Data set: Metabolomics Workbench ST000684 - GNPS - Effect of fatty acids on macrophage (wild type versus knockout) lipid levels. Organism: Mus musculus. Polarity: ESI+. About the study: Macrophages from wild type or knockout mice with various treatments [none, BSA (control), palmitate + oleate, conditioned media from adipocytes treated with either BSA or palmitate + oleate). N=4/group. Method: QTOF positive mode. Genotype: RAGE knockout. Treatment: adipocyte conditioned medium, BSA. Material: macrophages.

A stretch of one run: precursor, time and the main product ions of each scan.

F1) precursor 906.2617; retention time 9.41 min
221.081:4 281.049:3 341.016:3 355.069:11 429.088:18 489.046:1 503.114:2 577.120:1 628.527:2 846.558:1 871.759:2 871.821:2 903.346:2 906.261:100

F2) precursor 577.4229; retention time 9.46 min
177.161:3 195.104:3 197.081:27 237.105:4 239.239:3 265.250:5 367.336:3 413.269:3 441.300:3 495.339:2 545.413:4 545.563:4 559.419:7 577.425:100

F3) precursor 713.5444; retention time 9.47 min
197.080:19 411.345:2 439.378:3 440.379:8 467.413:3 468.423:2 496.447:7 524.481:3 552.508:5 580.547:3 615.561:3 640.600:3 695.535:2 713.548:100

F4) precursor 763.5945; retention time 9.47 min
59.063:2 101.108:3 184.074:7 577.508:4 578.525:57 579.537:4 681.602:3 727.487:3 728.681:2 731.564:3 745.764:4 746.700:3 746.787:3 763.604:100

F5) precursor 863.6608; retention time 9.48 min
69.046:100 207.994:32 550.488:34 564.456:32 590.501:46 592.513:44 678.559:21 776.556:30 803.525:41 805.663:21 828.715:31 845.755:47 846.778:24 854.979:21

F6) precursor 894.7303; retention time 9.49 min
100.112:2 577.369:2 577.396:1 577.516:12 603.540:5 637.490:2 817.630:2 829.658:13 859.672:2 859.722:14 859.769:8 862.656:3 877.753:4 894.734:100

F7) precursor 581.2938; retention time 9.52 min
301.140:73 302.144:100 303.146:76 521.183:2 528.557:2 546.569:5 563.580:2 564.581:19 581.300:62

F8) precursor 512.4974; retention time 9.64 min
88.115:7 89.060:9 133.084:38 177.108:9 228.241:5 234.116:15 256.262:45 283.262:26 301.140:17 327.202:100 477.233:5 477.267:5 495.246:5 495.389:33

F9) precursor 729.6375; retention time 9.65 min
339.271:1 451.384:1 636.366:1 656.619:1 656.646:2 664.425:2 694.460:1 694.665:1 697.606:1 697.636:1 711.571:1 711.660:1 712.586:1 729.647:100

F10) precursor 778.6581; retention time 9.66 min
221.047:15 461.292:5 473.327:23 493.424:9 505.423:8 507.439:100 519.441:28 521.455:49 533.453:41 535.469:57 547.473:12 725.614:7 743.620:76 761.641:11

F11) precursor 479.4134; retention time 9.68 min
88.113:100 89.116:22

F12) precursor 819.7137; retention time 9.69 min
59.064:4 184.074:3 429.235:5 516.715:3 521.465:4 531.488:5 547.471:3 550.501:6 634.586:12 732.544:7 761.579:6 802.698:4 802.737:4 819.723:100
